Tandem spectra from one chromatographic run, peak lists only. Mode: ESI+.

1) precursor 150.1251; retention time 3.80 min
{"Mz": [91.054, 107.067, 117.069, 118.064, 119.065, 120.079, 120.101, 120.156, 134.097, 134.121, 135.104, 136.109, 139.071, 150.129], "h": [6, 6, 8, 6, 6, 32, 6, 6, 65, 7, 100, 8, 9, 34]}

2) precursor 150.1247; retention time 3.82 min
{"Mz": [91.054, 94.067, 103.054, 104.007, 106.070, 107.072, 115.053, 119.074, 120.080, 121.088, 134.096, 135.104, 136.106, 150.125], "h": [4, 5, 5, 5, 11, 4, 5, 5, 18, 4, 47, 100, 18, 15]}

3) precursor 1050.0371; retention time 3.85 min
{"Mz": [101.076, 129.051, 130.055, 213.107, 269.128, 573.745, 583.265, 664.834, 730.395, 855.695, 878.673, 903.786, 937.771, 1011.164], "h": [16, 100, 33, 15, 14, 17, 17, 15, 14, 15, 15, 16, 14, 21]}

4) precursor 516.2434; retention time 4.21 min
{"Mz": [128.039, 140.039, 153.050, 197.095, 200.057, 202.063, 203.068, 222.119, 241.105, 292.954, 297.900, 356.072, 442.235, 516.250], "h": [10, 8, 16, 7, 8, 11, 8, 8, 9, 8, 7, 8, 10, 100]}

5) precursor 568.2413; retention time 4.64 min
{"Mz": [163.118, 242.173, 249.184, 251.196, 277.178, 278.177, 291.206, 325.155, 351.218, 352.221, 364.223, 383.237, 442.122, 467.495], "h": [13, 12, 42, 12, 100, 37, 12, 14, 48, 34, 13, 26, 15, 12]}

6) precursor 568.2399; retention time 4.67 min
{"Mz": [111.046, 111.082, 137.057, 149.097, 179.109, 232.173, 249.185, 273.113, 277.179, 351.216, 352.222, 383.245, 385.861, 432.115], "h": [20, 21, 34, 19, 20, 28, 27, 19, 100, 87, 40, 40, 21, 19]}

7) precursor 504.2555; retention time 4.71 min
{"Mz": [126.062, 140.145, 169.084, 220.929, 232.055, 239.089, 298.051, 424.250, 442.269, 458.254, 475.256, 479.190, 486.255, 502.464], "h": [37, 34, 43, 38, 31, 33, 35, 36, 35, 33, 38, 33, 100, 61]}

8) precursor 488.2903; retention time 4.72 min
{"Mz": [157.097, 199.143, 337.249, 361.165, 395.258, 412.290, 413.267, 414.271, 432.280, 444.267, 452.279, 470.287, 471.291, 474.254], "h": [18, 28, 32, 18, 19, 29, 78, 27, 21, 23, 25, 100, 67, 24]}

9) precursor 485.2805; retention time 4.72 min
{"Mz": [197.079, 199.084, 267.072, 267.199, 332.056, 337.249, 338.256, 412.282, 413.293, 414.296, 431.291, 431.322, 467.271, 474.263], "h": [22, 22, 26, 31, 22, 53, 24, 100, 31, 21, 39, 37, 23, 28]}

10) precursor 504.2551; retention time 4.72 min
{"Mz": [122.074, 159.011, 160.042, 235.127, 255.063, 268.124, 313.911, 358.187, 381.787, 382.071, 427.083, 431.243, 502.461, 504.260], "h": [14, 11, 11, 15, 13, 12, 11, 16, 12, 15, 13, 12, 11, 100]}

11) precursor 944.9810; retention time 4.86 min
{"Mz": [117.054, 120.086, 259.134, 449.829, 536.897, 552.405, 638.801, 652.052, 670.924, 697.834, 753.913, 790.442, 836.695, 848.648], "h": [100, 70, 88, 45, 48, 68, 48, 51, 50, 52, 50, 45, 72, 68]}

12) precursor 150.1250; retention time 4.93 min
{"Mz": [93.066, 103.053, 106.070, 120.080, 120.105, 122.054, 122.097, 133.091, 134.096, 135.104, 136.108, 138.096, 148.112, 150.128], "h": [5, 5, 4, 14, 4, 5, 3, 4, 54, 100, 17, 3, 7, 11]}

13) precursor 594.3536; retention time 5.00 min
{"Mz": [104.107, 132.104, 135.119, 215.143, 285.178, 303.203, 304.195, 315.195, 339.125, 377.233, 384.112, 473.980, 496.313, 558.330], "h": [100, 38, 26, 31, 25, 27, 27, 28, 32, 34, 25, 26, 32, 33]}

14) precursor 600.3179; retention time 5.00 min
{"Mz": [104.107, 105.077, 124.998, 147.121, 175.117, 184.074, 184.105, 207.133, 235.163, 243.177, 279.105, 345.251, 347.150, 508.998], "h": [13, 13, 12, 14, 15, 100, 19, 16, 17, 16, 14, 12, 15, 14]}

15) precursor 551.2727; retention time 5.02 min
{"Mz": [145.062, 242.102, 260.093, 265.101, 295.959, 344.859, 363.168, 373.100, 389.220, 395.483, 451.998, 481.113, 548.250, 549.260], "h": [53, 60, 64, 54, 70, 58, 57, 59, 72, 55, 58, 59, 100, 73]}

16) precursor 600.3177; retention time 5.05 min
{"Mz": [104.105, 109.067, 121.100, 124.086, 125.002, 133.107, 175.106, 183.112, 184.072, 185.074, 269.189, 328.927, 418.274, 539.248], "h": [14, 9, 8, 8, 8, 10, 9, 11, 100, 11, 8, 9, 8, 9]}

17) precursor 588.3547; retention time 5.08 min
{"Mz": [123.079, 138.091, 175.151, 184.073, 185.085, 255.130, 340.149, 429.241, 460.231, 487.139, 494.179, 500.837, 514.337, 576.494], "h": [12, 11, 10, 100, 13, 18, 16, 14, 10, 12, 14, 11, 11, 15]}

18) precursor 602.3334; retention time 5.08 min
{"Mz": [104.108, 119.089, 125.001, 129.074, 155.007, 157.105, 182.093, 184.075, 213.151, 215.140, 283.089, 401.262, 509.861, 600.292], "h": [21, 10, 11, 19, 15, 9, 10, 100, 10, 19, 10, 15, 11, 11]}

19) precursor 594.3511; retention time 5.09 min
{"Mz": [104.107, 132.103, 191.068, 195.136, 207.143, 252.141, 305.210, 306.220, 379.250, 380.253, 411.265, 421.483, 431.946, 509.860], "h": [100, 24, 15, 15, 15, 16, 68, 21, 28, 20, 18, 16, 18, 17]}

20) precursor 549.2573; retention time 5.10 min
{"Mz": [103.010, 107.083, 115.966, 125.099, 166.942, 229.992, 259.077, 380.994, 386.214, 424.475, 463.297, 480.171, 547.248, 547.329], "h": [23, 24, 32, 27, 26, 23, 23, 23, 23, 25, 28, 23, 100, 23]}

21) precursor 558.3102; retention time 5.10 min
{"Mz": [133.084, 151.981, 155.108, 165.124, 184.072, 185.072, 233.081, 280.160, 305.182, 382.242, 385.115, 396.489, 439.410, 556.327], "h": [10, 11, 11, 9, 100, 9, 12, 13, 9, 9, 12, 9, 10, 13]}

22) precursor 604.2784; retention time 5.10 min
{"Mz": [123.114, 129.060, 151.109, 171.113, 184.074, 248.159, 328.234, 365.280, 383.266, 394.858, 401.258, 419.278, 421.296, 476.940], "h": [19, 17, 16, 18, 100, 20, 19, 17, 23, 19, 18, 20, 18, 21]}

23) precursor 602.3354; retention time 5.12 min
{"Mz": [104.108, 153.129, 184.072, 185.076, 199.101, 258.107, 264.064, 307.194, 313.117, 335.179, 415.259, 417.253, 417.822, 541.239], "h": [22, 7, 100, 7, 9, 9, 8, 11, 8, 9, 9, 12, 9, 10]}

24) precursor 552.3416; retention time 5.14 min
{"Mz": [104.107, 125.004, 132.102, 133.107, 178.110, 184.073, 247.013, 258.104, 266.175, 291.158, 301.929, 534.347, 535.351, 550.269], "h": [41, 12, 29, 12, 31, 100, 12, 14, 12, 14, 12, 66, 29, 19]}

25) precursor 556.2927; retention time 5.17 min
{"Mz": [104.106, 124.996, 157.102, 163.118, 184.073, 185.075, 230.061, 236.135, 258.104, 358.790, 392.856, 478.811, 535.353, 538.278], "h": [19, 8, 10, 8, 100, 8, 8, 8, 8, 7, 7, 8, 10, 12]}

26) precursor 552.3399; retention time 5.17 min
{"Mz": [104.108, 125.001, 132.102, 184.070, 202.956, 215.082, 292.879, 306.151, 389.954, 456.851, 473.249, 534.341, 535.352, 552.348], "h": [50, 25, 54, 43, 26, 26, 24, 25, 25, 23, 24, 57, 31, 100]}

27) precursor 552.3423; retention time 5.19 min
{"Mz": [104.107, 132.104, 178.106, 184.073, 210.013, 264.956, 308.826, 368.364, 534.344, 535.338, 544.840, 550.281, 550.332, 550.429], "h": [100, 62, 14, 50, 13, 13, 13, 14, 49, 33, 13, 13, 18, 16]}

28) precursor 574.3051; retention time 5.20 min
{"Mz": [117.067, 158.959, 178.151, 183.190, 184.073, 185.076, 258.107, 279.055, 367.455, 395.226, 436.192, 441.189, 514.239, 519.203], "h": [17, 19, 15, 17, 100, 26, 18, 19, 25, 17, 22, 15, 26, 28]}

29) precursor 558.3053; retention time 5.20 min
{"Mz": [104.107, 158.064, 184.073, 185.074, 199.031, 220.930, 257.114, 259.118, 274.922, 291.057, 301.210, 392.028, 481.271, 556.313], "h": [13, 12, 100, 14, 12, 13, 13, 12, 12, 12, 11, 13, 13, 12]}

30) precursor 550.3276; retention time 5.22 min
{"Mz": [104.108, 105.110, 109.053, 132.102, 215.137, 252.153, 305.220, 355.210, 379.248, 451.494, 458.516, 477.832, 480.494, 534.328], "h": [100, 22, 13, 83, 13, 15, 19, 15, 20, 14, 16, 14, 16, 26]}

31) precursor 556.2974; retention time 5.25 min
{"Mz": [104.106, 109.107, 121.063, 123.041, 184.072, 261.160, 263.930, 272.065, 376.884, 449.087, 455.100, 553.282, 553.341, 554.365], "h": [18, 15, 16, 16, 100, 15, 16, 15, 15, 14, 16, 27, 19, 20]}

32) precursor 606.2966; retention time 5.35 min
{"Mz": [104.108, 146.981, 184.077, 185.094, 209.088, 357.152, 376.181, 416.843, 421.247, 423.249, 424.255, 545.237, 547.237, 548.253], "h": [15, 24, 18, 20, 16, 16, 17, 16, 34, 59, 21, 16, 100, 19]}

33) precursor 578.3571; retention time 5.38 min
{"Mz": [104.107, 105.111, 132.102, 178.101, 179.113, 184.073, 309.942, 397.241, 399.261, 475.065, 560.359, 561.362, 562.362, 576.346], "h": [100, 10, 61, 17, 9, 70, 9, 9, 11, 9, 86, 28, 10, 17]}

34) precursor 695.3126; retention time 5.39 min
{"Mz": [158.964, 230.892, 239.132, 278.171, 293.060, 411.190, 424.890, 487.095, 499.186, 536.820, 540.815, 542.812, 549.257, 579.235], "h": [100, 82, 82, 81, 68, 68, 63, 81, 88, 76, 69, 71, 65, 66]}

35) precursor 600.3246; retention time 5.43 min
{"Mz": [104.108, 184.073, 213.075, 274.113, 322.916, 354.029, 373.165, 421.236, 474.216, 481.227, 493.365, 495.242, 541.273, 545.221], "h": [21, 100, 9, 9, 10, 10, 9, 16, 14, 9, 9, 10, 20, 13]}

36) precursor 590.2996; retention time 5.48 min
{"Mz": [147.115, 173.024, 179.142, 184.073, 289.212, 304.271, 331.263, 349.272, 387.291, 405.301, 406.302, 407.310, 418.304, 468.263], "h": [13, 19, 17, 38, 32, 13, 31, 26, 15, 100, 59, 19, 13, 25]}

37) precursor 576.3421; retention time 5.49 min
{"Mz": [93.074, 104.106, 105.107, 132.103, 178.109, 184.072, 186.108, 224.129, 532.371, 537.110, 541.264, 560.358, 560.560, 561.357], "h": [11, 100, 13, 35, 28, 40, 11, 11, 10, 10, 10, 25, 11, 15]}

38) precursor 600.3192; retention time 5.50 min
{"Mz": [107.966, 124.998, 177.127, 184.072, 184.107, 239.123, 287.172, 298.031, 309.662, 369.101, 399.808, 419.879, 539.354, 542.260], "h": [9, 9, 9, 100, 9, 9, 10, 9, 9, 9, 10, 10, 10, 12]}

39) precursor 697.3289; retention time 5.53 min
{"Mz": [162.022, 181.084, 185.132, 389.203, 389.278, 455.274, 465.900, 481.943, 497.182, 535.284, 601.248, 628.341, 695.295, 697.338], "h": [8, 8, 8, 8, 8, 8, 9, 8, 8, 7, 12, 13, 8, 100]}

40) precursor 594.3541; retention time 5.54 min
{"Mz": [132.104, 178.111, 234.133, 264.949, 291.151, 306.163, 325.153, 345.188, 346.172, 462.877, 468.255, 469.270, 514.165, 539.278], "h": [24, 13, 12, 11, 13, 19, 11, 12, 11, 14, 100, 28, 11, 11]}

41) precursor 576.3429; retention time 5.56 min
{"Mz": [60.905, 104.106, 132.099, 145.021, 159.031, 169.076, 171.077, 206.080, 236.138, 277.170, 322.966, 343.187, 429.191, 509.272], "h": [26, 100, 47, 24, 24, 28, 24, 24, 23, 24, 24, 26, 22, 25]}

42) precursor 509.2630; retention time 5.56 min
{"Mz": [158.052, 204.054, 206.933, 220.953, 223.089, 233.187, 279.161, 292.903, 321.170, 373.042, 391.157, 447.322, 506.348, 509.269], "h": [8, 9, 8, 9, 8, 9, 7, 8, 8, 11, 10, 9, 8, 100]}

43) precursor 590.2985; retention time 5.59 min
{"Mz": [104.107, 143.082, 148.117, 169.099, 173.022, 175.151, 183.115, 184.071, 185.073, 314.249, 387.287, 388.284, 397.207, 518.289], "h": [30, 13, 15, 12, 26, 19, 16, 100, 14, 13, 55, 18, 12, 12]}

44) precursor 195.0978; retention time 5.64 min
{"Mz": [95.050, 95.074, 96.048, 110.977, 121.029, 121.091, 122.028, 122.880, 132.999, 143.044, 149.059, 154.959, 189.084], "h": [8, 13, 4, 10, 100, 4, 10, 5, 11, 12, 9, 11, 13]}

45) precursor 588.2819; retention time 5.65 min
{"Mz": [117.071, 133.102, 139.111, 140.115, 147.113, 173.026, 175.114, 184.071, 189.125, 191.141, 217.159, 329.247, 403.284, 404.290], "h": [17, 26, 20, 17, 39, 18, 26, 100, 23, 47, 29, 33, 71, 38]}

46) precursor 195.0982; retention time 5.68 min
{"Mz": [93.034, 94.040, 95.050, 121.027, 131.041, 139.040, 149.068, 151.033, 165.071, 176.973], "h": [14, 19, 28, 100, 21, 5, 14, 20, 14, 10]}

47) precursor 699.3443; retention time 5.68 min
{"Mz": [121.100, 270.986, 285.209, 288.924, 314.146, 362.918, 437.185, 480.096, 518.855, 521.183, 538.305, 590.042, 675.473, 699.354], "h": [11, 11, 12, 12, 11, 12, 20, 13, 11, 12, 11, 12, 11, 100]}

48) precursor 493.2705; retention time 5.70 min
{"Mz": [95.086, 97.029, 105.070, 119.085, 127.038, 131.086, 133.101, 141.070, 145.050, 147.117, 157.098, 159.116, 161.129, 169.106], "h": [41, 59, 85, 80, 51, 34, 100, 36, 45, 48, 31, 52, 47, 45]}

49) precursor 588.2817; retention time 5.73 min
{"Mz": [121.100, 171.116, 173.021, 184.072, 185.081, 191.145, 217.154, 223.147, 312.231, 329.243, 330.244, 403.286, 404.288, 416.274], "h": [17, 31, 17, 100, 19, 28, 16, 19, 23, 37, 18, 98, 44, 16]}

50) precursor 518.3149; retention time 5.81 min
{"Mz": [97.067, 123.937, 156.071, 184.073, 199.031, 248.940, 261.076, 268.929, 311.263, 369.924, 385.905, 412.066, 454.116, 512.281], "h": [16, 13, 13, 100, 16, 18, 14, 14, 26, 13, 14, 14, 14, 17]}

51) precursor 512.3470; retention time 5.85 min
{"Mz": [104.107, 125.090, 132.103, 133.098, 177.129, 179.108, 256.221, 259.224, 287.128, 305.926, 319.172, 377.077, 425.189, 512.354], "h": [53, 10, 15, 11, 9, 9, 10, 9, 9, 9, 9, 9, 10, 100]}

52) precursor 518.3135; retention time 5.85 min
{"Mz": [104.108, 124.927, 124.999, 164.989, 184.072, 185.072, 195.170, 199.034, 244.032, 245.031, 246.997, 273.185, 355.154, 518.312], "h": [30, 10, 10, 9, 100, 10, 12, 12, 11, 12, 10, 10, 10, 9]}

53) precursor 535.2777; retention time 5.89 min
{"Mz": [104.108, 132.102, 177.005, 259.077, 295.145, 311.120, 323.134, 340.229, 345.906, 371.203, 447.153, 495.803, 533.268, 535.284], "h": [7, 4, 4, 3, 4, 4, 4, 4, 4, 4, 4, 4, 6, 100]}

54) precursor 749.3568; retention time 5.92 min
{"Mz": [110.073, 123.077, 185.075, 249.129, 251.083, 294.940, 336.119, 359.121, 433.253, 437.081, 480.746, 493.992, 569.529, 660.127], "h": [100, 86, 78, 75, 97, 78, 89, 91, 83, 77, 83, 77, 86, 89]}

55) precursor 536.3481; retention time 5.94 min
{"Mz": [104.108, 105.111, 132.104, 133.110, 237.028, 237.059, 261.140, 321.168, 325.155, 371.214, 418.229, 453.971, 486.795, 536.351], "h": [58, 19, 47, 12, 12, 16, 12, 11, 12, 12, 12, 13, 13, 100]}

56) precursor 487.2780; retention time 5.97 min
{"Mz": [104.975, 137.088, 167.040, 185.045, 205.110, 211.145, 213.005, 222.161, 259.086, 293.053, 297.107, 389.160, 447.027, 481.554], "h": [85, 77, 66, 92, 76, 80, 94, 66, 94, 73, 100, 86, 76, 77]}

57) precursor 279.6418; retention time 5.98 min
{"Mz": [124.999, 151.060, 152.042, 153.021, 166.077, 167.045, 168.006, 171.963, 178.951, 181.026, 184.072, 196.007, 236.973, 240.101], "h": [100, 99, 58, 57, 54, 68, 52, 54, 63, 93, 100, 57, 60, 75]}

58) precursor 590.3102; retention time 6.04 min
{"Mz": [146.982, 164.993, 175.154, 179.139, 184.071, 331.265, 349.274, 385.274, 386.271, 405.298, 407.253, 408.257, 531.247, 532.253], "h": [100, 12, 9, 10, 8, 13, 11, 19, 9, 26, 29, 15, 66, 19]}

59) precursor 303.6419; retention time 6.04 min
{"Mz": [104.107, 112.988, 125.001, 131.003, 147.118, 149.042, 162.946, 180.949, 181.028, 181.055, 184.073, 212.233, 219.066, 240.100], "h": [69, 68, 73, 90, 57, 52, 57, 55, 60, 46, 56, 66, 68, 100]}

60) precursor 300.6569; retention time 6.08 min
{"Mz": [91.057, 104.106, 105.070, 129.073, 132.102, 133.103, 157.025, 162.141, 184.068, 195.108, 234.131, 240.093, 259.109, 282.281], "h": [42, 100, 46, 50, 99, 45, 47, 56, 91, 43, 45, 61, 44, 55]}

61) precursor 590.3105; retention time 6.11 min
{"Mz": [104.108, 109.065, 146.981, 173.027, 184.076, 193.093, 302.147, 359.216, 387.292, 405.293, 409.277, 503.278, 531.245, 532.249], "h": [60, 17, 55, 16, 26, 20, 18, 16, 20, 26, 19, 31, 100, 27]}

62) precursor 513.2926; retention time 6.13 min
{"Mz": [95.087, 149.088, 174.930, 177.169, 185.040, 243.209, 246.928, 278.151, 390.134, 406.365, 409.251, 415.173, 423.140, 505.887], "h": [51, 53, 50, 52, 100, 56, 45, 69, 60, 55, 46, 57, 49, 57]}

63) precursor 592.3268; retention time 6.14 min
{"Mz": [104.107, 146.982, 184.068, 208.000, 387.288, 388.290, 409.271, 410.273, 531.253, 532.255, 533.266, 534.267, 535.268, 592.330], "h": [10, 100, 5, 8, 31, 10, 26, 6, 8, 4, 46, 22, 5, 9]}

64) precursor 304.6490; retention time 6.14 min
{"Mz": [112.990, 118.917, 125.000, 130.998, 135.117, 162.949, 180.957, 180.980, 181.026, 182.032, 184.071, 240.100, 279.126, 296.151], "h": [17, 12, 65, 18, 15, 15, 14, 13, 23, 14, 100, 62, 12, 13]}

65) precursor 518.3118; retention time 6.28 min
{"Mz": [104.107, 121.028, 141.049, 184.071, 233.098, 313.223, 313.276, 314.273, 363.183, 381.171, 459.246, 460.252, 460.504, 461.256], "h": [57, 15, 15, 23, 15, 14, 19, 24, 15, 19, 100, 36, 17, 29]}

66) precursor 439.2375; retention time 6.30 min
{"Mz": [154.091, 155.009, 173.076, 199.062, 208.028, 219.102, 233.087, 235.047, 254.091, 266.281, 267.121, 296.148, 365.208, 437.237], "h": [64, 56, 74, 77, 56, 57, 65, 63, 60, 63, 60, 58, 100, 66]}

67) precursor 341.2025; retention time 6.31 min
{"Mz": [120.092, 125.090, 129.070, 134.098, 145.057, 160.117, 168.094, 175.140, 187.133, 199.034, 231.140, 301.226, 324.219, 331.215], "h": [41, 46, 80, 100, 56, 43, 65, 54, 71, 49, 45, 45, 50, 45]}

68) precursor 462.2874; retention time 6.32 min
{"Mz": [127.034, 146.010, 165.974, 175.151, 184.088, 185.967, 221.071, 241.100, 244.057, 274.915, 339.156, 339.285, 402.192, 419.250], "h": [18, 20, 18, 23, 17, 23, 20, 20, 18, 20, 32, 30, 18, 100]}

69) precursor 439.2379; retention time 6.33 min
{"Mz": [98.991, 155.012, 175.114, 266.284, 267.285, 267.319, 284.297, 285.293, 286.298, 333.152, 353.225, 364.258, 365.266, 439.241], "h": [4, 7, 3, 100, 35, 4, 18, 10, 3, 3, 3, 10, 6, 19]}

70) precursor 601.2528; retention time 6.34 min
{"Mz": [104.112, 149.029, 179.103, 251.156, 258.050, 286.973, 306.998, 393.242, 399.252, 460.282, 513.241, 539.317, 558.188, 601.261], "h": [6, 5, 5, 5, 5, 6, 6, 5, 5, 5, 5, 5, 5, 100]}

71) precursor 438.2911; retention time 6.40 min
{"Mz": [155.010, 266.283, 267.287, 284.293, 285.297, 364.260], "h": [5, 100, 20, 23, 4, 4]}

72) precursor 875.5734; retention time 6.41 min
{"Mz": [129.103, 226.948, 235.136, 266.285, 284.302, 363.202, 389.313, 420.291, 438.294, 439.301, 440.296, 441.816, 595.333, 845.242], "h": [15, 14, 13, 10, 11, 18, 11, 39, 100, 21, 13, 11, 14, 11]}

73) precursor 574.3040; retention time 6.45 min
{"Mz": [97.067, 98.984, 117.067, 119.082, 135.114, 146.984, 161.093, 173.019, 184.074, 260.042, 371.224, 389.302, 390.305, 505.354], "h": [15, 25, 16, 13, 13, 15, 13, 17, 100, 14, 14, 96, 29, 13]}

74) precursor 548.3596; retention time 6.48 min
{"Mz": [95.085, 107.964, 183.160, 184.072, 191.071, 201.097, 278.892, 289.158, 365.306, 372.220, 397.948, 459.308, 482.362, 530.365], "h": [13, 18, 11, 100, 12, 17, 11, 12, 12, 13, 15, 27, 14, 12]}

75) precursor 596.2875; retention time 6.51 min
{"Mz": [110.025, 146.976, 176.996, 185.948, 195.003, 207.999, 264.130, 366.239, 411.285, 490.800, 491.249, 491.298, 509.268, 510.261], "h": [17, 17, 16, 16, 19, 53, 16, 20, 27, 16, 21, 16, 100, 37]}

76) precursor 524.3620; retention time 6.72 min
{"Mz": [107.967, 123.119, 157.027, 184.073, 185.078, 273.228, 279.118, 300.913, 307.962, 322.905, 333.178, 341.239, 391.208, 395.471], "h": [17, 12, 12, 100, 11, 12, 10, 10, 11, 10, 12, 12, 11, 10]}

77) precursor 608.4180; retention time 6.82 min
{"Mz": [123.116, 184.074, 185.074, 200.953, 239.098, 302.157, 314.071, 341.204, 383.157, 402.064, 435.302, 477.225, 605.412, 608.422], "h": [7, 100, 11, 8, 8, 8, 6, 6, 6, 8, 7, 11, 10, 6]}

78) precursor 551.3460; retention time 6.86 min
{"Mz": [125.000, 184.073, 207.996, 270.324, 278.908, 278.945, 288.955, 320.214, 367.321, 414.850, 435.273, 439.790, 462.264, 551.350], "h": [14, 36, 22, 13, 13, 14, 13, 14, 15, 13, 17, 16, 26, 100]}

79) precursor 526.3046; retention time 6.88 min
{"Mz": [104.107, 124.998, 167.035, 184.072, 185.073, 242.043, 258.105, 267.265, 341.305, 356.922, 506.362, 523.130, 524.365, 524.414], "h": [74, 22, 19, 100, 21, 23, 25, 20, 93, 20, 26, 19, 34, 20]}

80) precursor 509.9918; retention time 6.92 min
{"Mz": [104.107, 167.978, 184.073, 185.992, 196.133, 236.919, 271.172, 320.253, 449.238, 449.293, 450.242, 467.257, 507.334, 508.341], "h": [45, 42, 26, 10, 8, 7, 8, 8, 100, 7, 19, 10, 29, 16]}

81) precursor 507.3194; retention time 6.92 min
{"Mz": [104.106, 119.085, 125.000, 167.979, 171.064, 184.069, 186.000, 192.104, 226.023, 232.021, 284.178, 353.243, 449.242, 467.247], "h": [58, 20, 31, 53, 20, 47, 16, 17, 16, 16, 16, 16, 100, 28]}

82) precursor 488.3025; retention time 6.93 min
{"Mz": [120.967, 145.998, 176.992, 195.004, 365.301, 366.304, 427.257, 445.268, 446.271, 447.271], "h": [9, 3, 66, 15, 8, 5, 13, 100, 23, 6]}

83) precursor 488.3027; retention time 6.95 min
{"Mz": [120.966, 145.997, 158.984, 176.992, 177.995, 195.002, 294.325, 348.293, 365.298, 427.258, 445.270, 446.269, 447.281, 488.309], "h": [11, 10, 4, 56, 5, 8, 4, 4, 8, 13, 100, 20, 4, 6]}

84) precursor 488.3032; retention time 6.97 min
{"Mz": [107.089, 120.966, 145.996, 176.992, 177.992, 195.000, 365.305, 427.258, 428.269, 429.306, 445.270, 446.270, 447.273, 488.308], "h": [5, 12, 7, 55, 5, 13, 6, 7, 5, 5, 100, 36, 15, 8]}

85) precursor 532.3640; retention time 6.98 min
{"Mz": [104.106, 157.082, 159.049, 218.969, 223.096, 399.255, 448.159, 461.011, 463.279, 473.301, 474.303, 476.353, 485.299, 489.239], "h": [30, 8, 9, 9, 12, 10, 12, 9, 9, 100, 54, 9, 11, 8]}

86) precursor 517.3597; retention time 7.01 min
{"Mz": [117.080, 184.073, 211.084, 213.092, 243.935, 317.088, 353.901, 355.168, 379.286, 389.199, 403.174, 458.788, 501.380, 515.244], "h": [91, 65, 80, 74, 80, 94, 75, 74, 100, 72, 72, 74, 74, 84]}

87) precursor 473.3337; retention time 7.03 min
{"Mz": [235.008, 247.063, 289.930, 331.056, 336.970, 338.879, 373.111, 389.180, 395.253, 415.308, 439.239, 455.185, 471.264, 471.514], "h": [70, 73, 52, 61, 64, 100, 77, 52, 67, 61, 76, 55, 44, 53]}

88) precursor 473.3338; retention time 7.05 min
{"Mz": [107.964, 123.083, 136.108, 191.104, 200.054, 200.947, 337.032, 359.242, 376.185, 387.129, 394.262, 413.265, 448.156, 473.341], "h": [11, 14, 10, 12, 16, 13, 12, 11, 13, 13, 12, 13, 15, 100]}

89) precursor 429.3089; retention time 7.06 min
{"Mz": [135.116, 158.966, 193.054, 209.048, 243.066, 247.871, 275.182, 279.151, 288.124, 303.158, 304.132, 369.210, 375.197, 413.258], "h": [73, 71, 83, 73, 83, 67, 77, 82, 100, 76, 95, 70, 83, 95]}

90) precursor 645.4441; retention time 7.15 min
{"Mz": [132.101, 135.005, 181.122, 184.072, 206.998, 279.124, 288.917, 329.067, 330.907, 373.026, 380.147, 405.218, 424.832, 504.857], "h": [71, 76, 83, 83, 74, 74, 83, 75, 85, 83, 74, 82, 71, 100]}

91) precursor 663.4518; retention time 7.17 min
{"Mz": [132.980, 144.964, 184.071, 202.907, 325.216, 340.901, 342.932, 377.243, 377.271, 401.262, 427.251, 482.235, 498.474, 663.461], "h": [15, 23, 22, 17, 16, 21, 18, 15, 16, 21, 17, 15, 16, 100]}

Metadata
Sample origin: Acropora yongei
Mass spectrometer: maXis
Sample: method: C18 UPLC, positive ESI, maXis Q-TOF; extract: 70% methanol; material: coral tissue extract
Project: Coral response to environmental and endogenous stimuli
Keywords: coral, bleaching, growth, ontogeny
